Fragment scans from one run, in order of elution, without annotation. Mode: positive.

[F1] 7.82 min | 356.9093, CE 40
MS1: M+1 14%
62.9825 : 5
73.0475 : 22
90.9772 : 100
91.0579 : 23
216.2507 : 17
220.9347 : 58
270.9755 : 6
287.0067 : 13
288.9222 : 64
311.1897 : 7

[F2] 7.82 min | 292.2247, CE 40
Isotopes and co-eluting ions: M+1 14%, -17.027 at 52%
56.9655 : 2
81.0705 : 3
90.9772 : 15
143.0469 : 3
156.9542 : 11
224.9287 : 6
228.0754 : 2
275.2009 : 2
279.0912 : 3
292.2260 : 100

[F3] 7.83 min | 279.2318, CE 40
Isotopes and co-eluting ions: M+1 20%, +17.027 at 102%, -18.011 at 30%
67.0549 : 86
81.0704 : 100
95.0860 : 83
109.1016 : 39
123.1171 : 24
149.0234 : 31
158.9279 : 18
219.0573 : 23
232.9283 : 24
279.2310 : 88

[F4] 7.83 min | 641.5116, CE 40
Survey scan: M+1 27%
219.8733 : 3
286.9912 : 4
300.9784 : 11
641.5115 : 100

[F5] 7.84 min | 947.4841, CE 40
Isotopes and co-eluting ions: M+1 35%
164.9296 : 8
254.1412 : 8
286.9908 : 100
300.9707 : 12
305.0004 : 8
308.9740 : 10
446.2140 : 8
586.0184 : 8
651.0002 : 9
879.4940 : 67

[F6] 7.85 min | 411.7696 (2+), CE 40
86.0969 : 72
163.0158 : 28
215.9209 : 26
215.9475 : 48
319.1941 : 100
321.2095 : 47
337.2042 : 80
339.2211 : 82
502.3280 : 60
504.3444 : 81

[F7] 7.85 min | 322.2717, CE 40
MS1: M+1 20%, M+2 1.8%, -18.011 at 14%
300.9627 : 2
322.2714 : 100

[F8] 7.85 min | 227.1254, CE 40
90.9771 : 100
158.9642 : 19
227.1219 : 20

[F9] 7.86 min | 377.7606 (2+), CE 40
56.9655 : 8
57.0707 : 57
71.0862 : 34
85.1018 : 20
98.9759 : 8
111.0444 : 25
158.9970 : 5
215.2902 : 11
283.1946 : 8
377.7606 : 100

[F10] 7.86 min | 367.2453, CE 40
56.9656 : 13
110.9757 : 10
213.8125 : 22
308.2663 : 6
317.1786 : 43
335.1893 : 100
336.1919 : 10
349.2057 : 8
353.2008 : 17
367.2441 : 86

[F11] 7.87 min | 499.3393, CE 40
64.9782 : 2
90.9772 : 48
158.9641 : 24
215.1931 : 19
226.9517 : 45
226.9751 : 3
300.9719 : 5
467.3157 : 4
481.3288 : 5
499.3405 : 100

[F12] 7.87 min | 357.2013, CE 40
62.9825 : 10
73.0475 : 26
90.9772 : 100
91.0580 : 25
215.2417 : 12
215.2684 : 12
220.9350 : 61
287.0084 : 13
288.9223 : 70
357.2006 : 83

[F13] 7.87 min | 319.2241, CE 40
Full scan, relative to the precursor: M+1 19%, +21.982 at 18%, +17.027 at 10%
300.9617 : 2
301.2140 : 44
302.2169 : 4
319.2200 : 100

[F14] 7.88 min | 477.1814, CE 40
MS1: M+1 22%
62.9825 : 6
90.9771 : 5
215.0734 : 10
323.1965 : 7
341.2063 : 100
409.1922 : 5

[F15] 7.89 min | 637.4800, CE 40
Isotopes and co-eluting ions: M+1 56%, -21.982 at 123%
67.0550 : 4
300.9530 : 13
418.2480 : 3
637.4828 : 100

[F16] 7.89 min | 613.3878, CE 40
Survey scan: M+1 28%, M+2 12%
85.8993 : 56
238.7679 : 49
300.9380 : 63
300.9814 : 68
301.0008 : 72
341.2076 : 100

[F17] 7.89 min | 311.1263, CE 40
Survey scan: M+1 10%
56.9655 : 2
73.0476 : 3
91.0578 : 2
107.0530 : 2
142.9386 : 42
225.0429 : 5
227.0228 : 2
300.9560 : 4
311.1273 : 100

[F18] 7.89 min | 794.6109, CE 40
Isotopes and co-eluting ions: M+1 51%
86.0970 : 3
184.0741 : 2
195.0030 : 8
215.2125 : 20
282.9190 : 2
300.9449 : 2
300.9774 : 3
461.4465 : 2
484.3277 : 5
794.6143 : 100

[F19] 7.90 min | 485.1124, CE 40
53.8997 : 4
53.9268 : 5
53.9301 : 3
82.9456 : 2
90.9775 : 2
142.0062 : 2
288.9217 : 2
300.9523 : 8
453.3702 : 2
485.1132 : 100

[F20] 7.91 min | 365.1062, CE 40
56.9655 : 12
165.0913 : 17
203.0526 : 6
215.0596 : 6
319.2122 : 9
333.1752 : 59
337.2245 : 7
347.2583 : 62
351.1848 : 100
365.1068 : 47

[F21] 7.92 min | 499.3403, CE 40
90.9771 : 51
158.9642 : 21
226.9518 : 43
300.9560 : 13
311.1279 : 3
362.9233 : 3
455.3465 : 2
467.3156 : 3
481.3274 : 5
499.3413 : 100

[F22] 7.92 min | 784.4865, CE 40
86.0970 : 22
125.0000 : 17
184.0734 : 100
461.2033 : 7

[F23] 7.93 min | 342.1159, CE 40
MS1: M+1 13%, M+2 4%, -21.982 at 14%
56.9655 : 2
62.9826 : 3
142.9384 : 3
213.9120 : 10
293.1793 : 2
311.1266 : 10
311.1891 : 10
324.1996 : 4
329.1997 : 10
342.1162 : 100

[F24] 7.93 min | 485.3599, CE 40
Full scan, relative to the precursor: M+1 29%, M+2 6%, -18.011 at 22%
53.8995 : 2
53.9020 : 2
53.9269 : 2
53.9298 : 3
72.9309 : 1
90.9775 : 2
300.9742 : 3
424.3700 : 1
453.3697 : 2
485.3646 : 100

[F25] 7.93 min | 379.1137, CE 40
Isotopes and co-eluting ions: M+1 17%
57.0707 : 10
142.9387 : 24
300.9555 : 4
311.1265 : 100
312.1298 : 6

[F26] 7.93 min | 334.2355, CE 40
56.9655 : 9
90.9768 : 8
215.8544 : 15
215.8797 : 4
247.1297 : 4
300.9550 : 4
317.1784 : 7
320.2162 : 5
321.2254 : 4
334.2341 : 100

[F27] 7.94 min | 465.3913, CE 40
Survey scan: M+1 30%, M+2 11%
64.9779 : 2
71.0737 : 1
86.0968 : 2
90.9768 : 1
184.0742 : 2
300.9661 : 5
311.1248 : 2
357.8239 : 1
433.3408 : 1
465.3900 : 100

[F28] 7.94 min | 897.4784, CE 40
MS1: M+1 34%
136.9316 : 63
154.9421 : 64
172.9528 : 45
298.9844 : 32
300.9744 : 38
316.9945 : 26
319.1938 : 51
337.2052 : 56
473.1942 : 23
897.4786 : 100

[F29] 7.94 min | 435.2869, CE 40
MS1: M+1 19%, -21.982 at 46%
64.9780 : 6
68.0717 : 5
90.9771 : 6
131.9868 : 5
215.0779 : 62
300.9428 : 7
300.9818 : 9
399.2404 : 5
421.2264 : 13
435.2826 : 100

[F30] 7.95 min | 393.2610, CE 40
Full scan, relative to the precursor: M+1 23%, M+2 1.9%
56.9655 : 1
64.9780 : 1
216.7990 : 2
300.9611 : 1
324.8913 : 1
361.2303 : 1
377.7602 : 2
378.2587 : 1
393.2574 : 100

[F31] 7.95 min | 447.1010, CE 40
90.9771 : 6
142.9386 : 28
215.2577 : 6
311.1263 : 100
379.1139 : 21

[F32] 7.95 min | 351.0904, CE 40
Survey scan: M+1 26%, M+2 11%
56.9653 : 4
62.9825 : 3
90.9772 : 32
220.9359 : 5
282.9054 : 15
300.9156 : 3
300.9615 : 9
319.1934 : 27
337.2045 : 18
351.0908 : 100

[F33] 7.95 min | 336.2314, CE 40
56.9655 : 11
136.9214 : 8
154.9321 : 11
172.9430 : 16
190.9534 : 6
192.0998 : 100
206.1153 : 30
216.0178 : 9
318.2418 : 6
323.1217 : 6

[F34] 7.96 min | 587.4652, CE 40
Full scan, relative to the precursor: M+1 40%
64.9781 : 3
90.9772 : 4
94.9247 : 4
104.0960 : 3
184.0769 : 4
213.9485 : 42
213.9736 : 4
300.9627 : 13
307.2645 : 3
587.4630 : 100

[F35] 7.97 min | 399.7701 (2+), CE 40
56.9656 : 22
86.0970 : 57
125.0001 : 22
163.0155 : 22
319.1937 : 17
321.2100 : 59
337.2043 : 16
339.2207 : 100
478.3293 : 90
479.3321 : 32

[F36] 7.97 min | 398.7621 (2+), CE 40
86.0970 : 51
125.0000 : 17
163.0155 : 22
262.9232 : 18
319.1945 : 75
321.2101 : 29
337.2049 : 57
339.2207 : 37
478.3295 : 100
479.3327 : 21

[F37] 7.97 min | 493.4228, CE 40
90.9771 : 91
216.8945 : 26
220.9345 : 42
226.9516 : 6
288.9220 : 100
311.1252 : 9
425.2143 : 52
426.2180 : 7
461.3008 : 7
493.4215 : 99

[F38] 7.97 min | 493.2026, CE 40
90.9772 : 86
213.8357 : 20
213.8734 : 12
220.9350 : 34
288.9220 : 100
300.9443 : 5
311.1267 : 9
425.1566 : 5
425.2148 : 45
461.3012 : 6

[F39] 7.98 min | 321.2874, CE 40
217.4185 : 100

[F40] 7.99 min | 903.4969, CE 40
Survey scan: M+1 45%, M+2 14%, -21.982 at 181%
124.9375 : 6
268.9797 : 6
286.9905 : 100
300.9626 : 6
305.0007 : 4
461.2049 : 7
903.4966 : 45

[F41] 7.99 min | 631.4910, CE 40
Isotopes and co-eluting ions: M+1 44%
93.9929 : 1
105.0704 : 1
300.9686 : 2
316.2332 : 1
631.4922 : 100

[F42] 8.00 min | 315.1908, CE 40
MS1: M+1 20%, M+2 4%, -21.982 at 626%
62.9822 : 1
84.9603 : 1
232.9280 : 1
268.9977 : 1
282.9054 : 1
285.0284 : 1
287.0710 : 1
300.9669 : 1
301.0596 : 4
315.1909 : 100

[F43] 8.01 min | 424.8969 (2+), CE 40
90.9771 : 44
165.0912 : 10
207.0632 : 16
217.9359 : 21
220.9339 : 25
281.1357 : 40
288.9220 : 50
309.1311 : 9
327.1414 : 8
365.1938 : 100

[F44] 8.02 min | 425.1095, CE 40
90.9772 : 25
207.0638 : 6
216.1463 : 7
216.1706 : 8
220.9351 : 17
281.1361 : 18
288.9223 : 21
309.1307 : 5
365.1934 : 56
425.1153 : 100

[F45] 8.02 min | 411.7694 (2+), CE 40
86.0970 : 71
124.9999 : 27
163.0156 : 23
215.1558 : 41
319.1946 : 100
321.2107 : 47
337.2049 : 69
339.2209 : 87
502.3301 : 59
504.3448 : 62

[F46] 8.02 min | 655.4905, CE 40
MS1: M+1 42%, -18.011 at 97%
57.9142 : 2
110.1119 : 2
126.8628 : 2
143.8480 : 2
146.9801 : 2
201.1155 : 2
215.2303 : 25
367.3929 : 2
595.4670 : 2
655.4917 : 100

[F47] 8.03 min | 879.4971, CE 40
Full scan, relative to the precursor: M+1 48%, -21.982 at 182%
124.9377 : 7
217.9107 : 4
268.9791 : 6
283.0194 : 6
286.9904 : 100
305.0013 : 5
461.2041 : 6
879.4968 : 38

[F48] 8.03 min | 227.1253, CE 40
90.9770 : 100
158.9642 : 19
227.1221 : 18

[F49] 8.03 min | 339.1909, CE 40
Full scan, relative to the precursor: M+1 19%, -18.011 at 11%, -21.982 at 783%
67.0549 : 1
69.0704 : 3
81.0701 : 2
83.0860 : 2
109.1013 : 2
142.9384 : 2
283.1463 : 2
300.9378 : 2
300.9788 : 3
339.1911 : 100

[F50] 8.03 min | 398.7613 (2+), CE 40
64.9781 : 24
86.0970 : 52
214.0167 : 30
262.9227 : 30
319.1943 : 75
321.2102 : 29
337.2049 : 59
339.2214 : 44
478.3292 : 100
479.3318 : 23

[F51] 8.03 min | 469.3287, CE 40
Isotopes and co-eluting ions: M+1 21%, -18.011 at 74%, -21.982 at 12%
64.9781 : 3
123.0436 : 4
135.0024 : 6
213.9811 : 5
214.0195 : 14
214.0558 : 3
300.9706 : 4
401.1604 : 4
437.3007 : 14
469.3252 : 100

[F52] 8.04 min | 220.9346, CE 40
58.0658 : 56
90.9771 : 100
148.0755 : 4

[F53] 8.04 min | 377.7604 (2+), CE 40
57.0706 : 100
71.0862 : 63
85.1017 : 36
111.0443 : 43
213.8197 : 14
300.9665 : 4
377.7609 : 31

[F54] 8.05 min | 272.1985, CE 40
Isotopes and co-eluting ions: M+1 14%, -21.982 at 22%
57.0704 : 1
90.9770 : 27
119.0851 : 1
144.1667 : 1
204.9572 : 5
216.1768 : 12
239.8901 : 1
241.0680 : 1
258.0331 : 2
272.1982 : 100

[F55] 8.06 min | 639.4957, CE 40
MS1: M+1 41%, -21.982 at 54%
106.1453 : 3
145.0532 : 3
156.0489 : 3
214.1643 : 48
259.2757 : 3
300.9704 : 12
553.6730 : 3
639.4968 : 100

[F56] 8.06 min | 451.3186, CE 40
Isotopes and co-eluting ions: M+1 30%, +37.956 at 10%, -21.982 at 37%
64.9781 : 7
80.9484 : 5
90.9766 : 6
184.0751 : 5
213.7528 : 56
300.9704 : 17
315.1894 : 22
333.2026 : 6
387.2477 : 6
451.3148 : 100

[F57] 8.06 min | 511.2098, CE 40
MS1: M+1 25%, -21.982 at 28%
64.0947 : 2
64.9783 : 3
84.9602 : 2
90.9771 : 4
213.7579 : 10
213.7937 : 3
300.9530 : 3
511.2092 : 100

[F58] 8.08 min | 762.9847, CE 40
60.0814 : 5
86.0969 : 23
87.1000 : 5
124.9999 : 18
184.0734 : 100
185.0769 : 26
186.0780 : 12
215.1336 : 10
457.2321 : 28
458.2378 : 5

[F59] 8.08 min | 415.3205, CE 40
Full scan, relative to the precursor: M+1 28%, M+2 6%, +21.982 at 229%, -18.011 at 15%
81.0705 : 17
90.9772 : 11
93.0704 : 13
95.0860 : 11
105.0703 : 10
107.0858 : 11
119.0857 : 100
135.1171 : 13
213.9267 : 24
397.3102 : 18

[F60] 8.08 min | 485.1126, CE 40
53.9272 : 2
53.9298 : 2
109.9149 : 2
123.0440 : 3
288.9212 : 2
300.9349 : 3
300.9763 : 14
453.3710 : 5
471.3799 : 2
485.1133 : 100

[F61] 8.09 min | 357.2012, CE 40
73.0475 : 17
90.9771 : 81
91.0580 : 15
215.2022 : 13
220.9349 : 44
270.9755 : 4
287.0079 : 8
288.9222 : 48
296.2941 : 4
357.2009 : 100

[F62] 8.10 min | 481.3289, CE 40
300.9808 : 5
449.3390 : 84
450.3443 : 4
467.3514 : 7
481.3304 : 100

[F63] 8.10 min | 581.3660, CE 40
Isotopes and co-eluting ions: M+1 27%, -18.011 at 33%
62.9823 : 1
64.9779 : 1
83.0107 : 1
111.0419 : 2
127.0365 : 1
155.0679 : 2
171.0632 : 2
199.0933 : 1
243.1197 : 2
581.3638 : 100

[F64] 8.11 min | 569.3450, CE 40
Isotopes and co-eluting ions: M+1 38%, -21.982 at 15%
64.9777 : 2
90.9769 : 2
217.8371 : 1
226.9523 : 2
300.9667 : 3
346.3821 : 1
569.3444 : 100

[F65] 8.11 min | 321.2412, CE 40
126.0525 : 27
145.9750 : 14
180.1050 : 16
215.2608 : 100
291.1634 : 15
300.9510 : 47

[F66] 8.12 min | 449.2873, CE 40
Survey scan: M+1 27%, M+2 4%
83.0108 : 1
111.0421 : 2
127.0369 : 2
171.0632 : 1
199.0940 : 1
215.0888 : 1
337.1625 : 2
449.2853 : 100

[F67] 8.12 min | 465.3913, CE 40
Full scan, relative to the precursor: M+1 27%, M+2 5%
86.0970 : 2
90.9775 : 1
104.1075 : 3
111.0845 : 1
125.0000 : 1
184.0739 : 2
300.9416 : 3
300.9845 : 3
433.3355 : 1
465.3940 : 100

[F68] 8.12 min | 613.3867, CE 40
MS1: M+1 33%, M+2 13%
96.8865 : 22
153.1484 : 24
180.1646 : 24
204.1939 : 23
300.9702 : 100

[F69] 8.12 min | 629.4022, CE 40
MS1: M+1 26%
69.9309 : 3
90.9769 : 4
186.9250 : 2
203.0526 : 7
217.7658 : 3
231.2251 : 2
300.9599 : 14
437.7992 : 3
629.3979 : 100

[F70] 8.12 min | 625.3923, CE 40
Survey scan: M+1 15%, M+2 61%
111.0416 : 3
155.0678 : 2
199.0935 : 3
287.1466 : 4
300.9411 : 3
300.9904 : 2
356.2091 : 2
375.1991 : 2
625.3913 : 100

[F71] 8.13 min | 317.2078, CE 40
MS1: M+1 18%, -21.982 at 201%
317.0888 : 1
317.1192 : 1
317.2073 : 100
317.3231 : 1

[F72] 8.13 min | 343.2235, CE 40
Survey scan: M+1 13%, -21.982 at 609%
56.9655 : 7
181.0499 : 5
215.9265 : 7
240.2326 : 3
284.2668 : 2
293.1786 : 13
311.1895 : 33
312.1935 : 3
329.1999 : 15
343.2219 : 100

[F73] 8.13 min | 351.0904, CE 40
56.9655 : 10
90.9771 : 55
214.0310 : 25
214.0570 : 5
220.9347 : 10
282.9052 : 27
300.9133 : 9
319.1931 : 43
337.2050 : 42
351.0905 : 100

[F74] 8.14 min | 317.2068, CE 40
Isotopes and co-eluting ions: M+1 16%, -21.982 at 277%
214.6905 : 2
317.2064 : 100

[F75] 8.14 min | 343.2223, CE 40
56.9655 : 14
181.0495 : 5
284.2658 : 4
293.1789 : 26
311.1896 : 64
312.1918 : 6
325.2068 : 4
329.2000 : 35
330.2035 : 3
343.2219 : 100

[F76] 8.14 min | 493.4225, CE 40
83.0109 : 10
90.9771 : 62
127.0365 : 16
155.0675 : 19
171.0628 : 18
214.0008 : 24
214.0269 : 10
220.9343 : 35
288.9219 : 74
493.4205 : 100

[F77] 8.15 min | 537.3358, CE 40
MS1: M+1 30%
111.0421 : 2
127.0368 : 2
199.0940 : 2
282.2794 : 3
477.3339 : 34
478.3348 : 2
537.3409 : 100

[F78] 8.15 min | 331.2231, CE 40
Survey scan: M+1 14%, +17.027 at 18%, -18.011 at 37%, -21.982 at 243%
62.9824 : 3
64.9781 : 13
169.0348 : 3
185.0305 : 4
194.9353 : 7
235.1183 : 3
262.9230 : 7
300.9572 : 10
317.1966 : 8
331.2241 : 100

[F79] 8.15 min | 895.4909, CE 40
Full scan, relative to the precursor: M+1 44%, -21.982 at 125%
124.9379 : 5
286.9903 : 100
300.9627 : 11
305.0008 : 4
895.4889 : 42

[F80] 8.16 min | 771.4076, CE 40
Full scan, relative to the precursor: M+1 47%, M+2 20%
83.0493 : 2
96.0865 : 2
147.0809 : 5
149.0608 : 3
163.1119 : 30
205.1218 : 2
300.9477 : 5
373.7931 : 3
527.3051 : 3
771.4055 : 100

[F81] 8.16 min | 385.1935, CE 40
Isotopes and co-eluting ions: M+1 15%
317.2062 : 100
318.2103 : 6

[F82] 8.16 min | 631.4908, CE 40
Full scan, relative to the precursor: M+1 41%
217.0988 : 6
300.9695 : 1
419.7766 : 1
631.4923 : 100

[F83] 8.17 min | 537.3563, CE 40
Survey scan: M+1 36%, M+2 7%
477.3340 : 100
478.3376 : 5

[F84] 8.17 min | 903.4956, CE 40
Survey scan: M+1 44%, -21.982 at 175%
124.9374 : 5
215.8534 : 12
268.9801 : 6
286.9903 : 100
461.2055 : 9
903.4965 : 41

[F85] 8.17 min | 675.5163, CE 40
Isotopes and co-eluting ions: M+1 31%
163.1118 : 3
204.0154 : 3
214.7910 : 3
300.9235 : 3
300.9779 : 7
337.2337 : 13
377.0273 : 3
609.4307 : 3
675.5231 : 100

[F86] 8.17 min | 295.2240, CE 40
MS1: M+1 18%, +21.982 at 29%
90.9772 : 4
114.0066 : 1
158.9642 : 3
226.9521 : 1
279.7415 : 1
295.2244 : 100

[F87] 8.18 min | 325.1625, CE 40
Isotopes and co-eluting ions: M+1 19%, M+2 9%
56.9656 : 10
64.9782 : 2
71.9524 : 2
214.1559 : 9
293.1789 : 20
300.9612 : 3
311.1893 : 39
312.1940 : 3
325.1630 : 100

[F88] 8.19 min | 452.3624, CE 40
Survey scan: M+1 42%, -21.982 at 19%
186.0654 : 3
215.8238 : 5
300.9662 : 2
317.2066 : 24
385.1953 : 2
452.3638 : 100

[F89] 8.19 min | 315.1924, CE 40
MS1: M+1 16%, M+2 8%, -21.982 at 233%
62.9823 : 1
84.9601 : 1
158.9277 : 2
232.9283 : 1
282.9053 : 3
285.0274 : 1
300.9160 : 1
301.0591 : 6
302.0586 : 1
315.1910 : 100

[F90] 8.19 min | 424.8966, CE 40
81.0704 : 5
90.9771 : 100
95.0855 : 4
215.1877 : 16
220.9348 : 58
288.9221 : 88
365.1929 : 4

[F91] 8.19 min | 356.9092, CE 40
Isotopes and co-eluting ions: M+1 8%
73.0476 : 15
90.9771 : 100
91.0580 : 14
214.2724 : 10
220.9349 : 53
287.0086 : 11
288.9221 : 62
311.1879 : 16
325.2052 : 14
343.2145 : 11

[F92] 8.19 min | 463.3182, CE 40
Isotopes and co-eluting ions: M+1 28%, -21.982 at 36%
64.9780 : 3
128.9531 : 2
146.1233 : 1
242.0752 : 2
300.9697 : 10
379.2254 : 2
431.3269 : 6
445.2718 : 4
463.3144 : 100

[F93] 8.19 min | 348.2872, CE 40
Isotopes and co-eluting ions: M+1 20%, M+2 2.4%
215.0080 : 3
348.2873 : 100

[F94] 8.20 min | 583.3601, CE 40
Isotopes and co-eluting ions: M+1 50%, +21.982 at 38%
64.9779 : 1
90.9771 : 1
300.9565 : 6
317.2070 : 1
583.3600 : 100

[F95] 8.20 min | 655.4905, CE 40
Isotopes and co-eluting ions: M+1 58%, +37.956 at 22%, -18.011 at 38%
214.8488 : 5
214.8750 : 12
258.8457 : 1
300.9474 : 4
315.9880 : 1
375.2514 : 2
591.6926 : 1
655.4922 : 100

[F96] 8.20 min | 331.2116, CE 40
64.9781 : 18
151.0243 : 26
153.0401 : 25
167.0192 : 24
169.0348 : 38
185.0300 : 35
215.2717 : 22
235.1186 : 36
299.1861 : 15
317.1966 : 100

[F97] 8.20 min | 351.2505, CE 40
56.9655 : 10
90.9771 : 100
215.2626 : 14
220.9341 : 21
282.9047 : 53
319.1928 : 46
319.2250 : 76
333.2397 : 25
337.2043 : 57
351.2514 : 69

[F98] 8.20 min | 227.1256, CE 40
90.9771 : 100
158.9643 : 20
227.1234 : 15

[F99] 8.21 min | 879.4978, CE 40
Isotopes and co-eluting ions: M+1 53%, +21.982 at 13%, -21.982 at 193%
124.9378 : 5
184.0746 : 4
215.1582 : 7
215.1845 : 4
268.9793 : 6
283.0187 : 8
286.9905 : 100
305.0016 : 5
461.2014 : 6
879.4974 : 40

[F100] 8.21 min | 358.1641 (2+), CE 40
67.0549 : 6
93.0703 : 5
131.0016 : 17
147.0310 : 8
149.0121 : 12
215.5636 : 8
277.1379 : 17
293.0548 : 8
317.1785 : 5
358.1641 : 100

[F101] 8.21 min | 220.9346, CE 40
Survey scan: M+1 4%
58.0659 : 49
90.9771 : 100

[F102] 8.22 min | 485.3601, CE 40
53.8996 : 4
53.9021 : 4
53.9272 : 4
53.9296 : 2
90.9769 : 3
300.9471 : 3
300.9807 : 3
357.1820 : 2
453.3704 : 7
485.3673 : 100

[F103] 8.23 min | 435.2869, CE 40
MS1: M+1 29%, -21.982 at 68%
90.9770 : 9
104.9797 : 5
184.0738 : 6
215.8514 : 24
215.8781 : 21
220.9345 : 6
288.9241 : 7
300.9457 : 8
300.9849 : 9
435.2845 : 100

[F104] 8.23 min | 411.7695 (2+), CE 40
86.0970 : 67
163.0151 : 27
216.3302 : 30
319.1944 : 100
321.2102 : 46
337.2048 : 82
339.2207 : 79
502.3294 : 60
504.3448 : 70
505.3492 : 22

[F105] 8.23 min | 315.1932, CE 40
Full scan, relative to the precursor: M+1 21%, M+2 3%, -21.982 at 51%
62.9824 : 1
84.9600 : 1
158.9279 : 1
232.9294 : 1
268.9964 : 1
282.9046 : 1
285.0302 : 1
300.9684 : 1
301.0589 : 3
315.1924 : 100

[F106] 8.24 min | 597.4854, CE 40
67.0550 : 100
79.0549 : 55
81.0705 : 99
91.0547 : 30
93.0701 : 63
95.0861 : 79
107.0857 : 31
109.1012 : 37
203.0531 : 47
300.9653 : 77

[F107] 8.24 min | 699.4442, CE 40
185.0415 : 6
216.9449 : 15
216.9700 : 4
259.0775 : 4
300.9673 : 6
347.0934 : 7
537.3035 : 100
538.3041 : 11

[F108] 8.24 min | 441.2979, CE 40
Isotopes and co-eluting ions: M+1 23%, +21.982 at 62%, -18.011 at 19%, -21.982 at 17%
64.9779 : 4
69.0705 : 5
83.0860 : 4
90.9770 : 7
97.0650 : 5
109.0654 : 4
109.1015 : 4
123.0442 : 5
300.9462 : 8
441.2916 : 100

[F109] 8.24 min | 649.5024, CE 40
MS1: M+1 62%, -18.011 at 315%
53.5312 : 2
53.7658 : 3
72.1642 : 2
80.3416 : 2
217.7934 : 2
221.6363 : 5
221.6573 : 4
276.4451 : 2
300.9699 : 9
649.5021 : 100

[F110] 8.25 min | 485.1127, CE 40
53.8994 : 2
53.9269 : 3
53.9297 : 3
82.9454 : 2
90.9772 : 2
213.8589 : 24
300.9645 : 7
453.1759 : 3
453.3729 : 4
485.1139 : 100

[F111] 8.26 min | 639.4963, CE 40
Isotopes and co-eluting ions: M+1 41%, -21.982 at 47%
71.0523 : 3
125.8731 : 3
300.9559 : 5
455.1274 : 4
639.4969 : 100

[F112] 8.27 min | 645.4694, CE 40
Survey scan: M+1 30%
93.9949 : 10
132.8356 : 11
146.1812 : 11
203.0538 : 18
216.7775 : 100
300.9587 : 29
392.1980 : 10
438.4508 : 11
585.3376 : 35
585.7130 : 11

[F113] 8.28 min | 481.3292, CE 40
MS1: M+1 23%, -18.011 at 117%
90.9775 : 2
184.0752 : 4
215.9802 : 10
216.0056 : 3
300.9409 : 2
300.9744 : 3
449.3416 : 21
449.4099 : 2
467.3596 : 2
481.3347 : 100

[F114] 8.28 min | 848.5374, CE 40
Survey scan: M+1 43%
86.0969 : 36
146.9823 : 52
300.9559 : 92
721.4695 : 37
780.5521 : 100

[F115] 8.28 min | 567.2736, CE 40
63.0282 : 2
90.9771 : 52
158.9640 : 27
226.9515 : 56
294.9377 : 5
300.9726 : 3
362.9263 : 11
433.1997 : 3
549.2581 : 3
567.2750 : 100

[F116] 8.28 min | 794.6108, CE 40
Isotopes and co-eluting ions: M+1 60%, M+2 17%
86.0968 : 1
132.1213 : 1
195.0037 : 3
300.9517 : 2
300.9876 : 1
484.3214 : 4
794.6122 : 100

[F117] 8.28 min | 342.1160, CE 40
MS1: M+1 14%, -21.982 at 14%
90.9771 : 1
181.0502 : 1
282.1741 : 1
283.2632 : 2
300.9831 : 1
310.1699 : 2
311.1865 : 2
325.2072 : 1
329.1981 : 1
342.1159 : 100

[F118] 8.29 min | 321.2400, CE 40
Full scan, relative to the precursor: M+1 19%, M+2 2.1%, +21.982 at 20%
214.0404 : 4
214.0664 : 3
231.1135 : 1
300.9581 : 2
303.2291 : 2
321.2360 : 100

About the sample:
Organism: Triticum aestivum
Instrument: Thermo Q Exactive HF-X Orbitrap
Sample: strain: Zhengmai 7698; material: grain; extract: 80% methanol; method: positive polarity, C18; sample source: wheat grains; chromatography: Reversed phase; Thermo Hypersil GOLD C18 (100 x 2.1mm, 1.9um)
Data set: Comparative untargeted metabolomics analysis the wheat grains in cultivars zhengmai 7698 and zhoumai 22
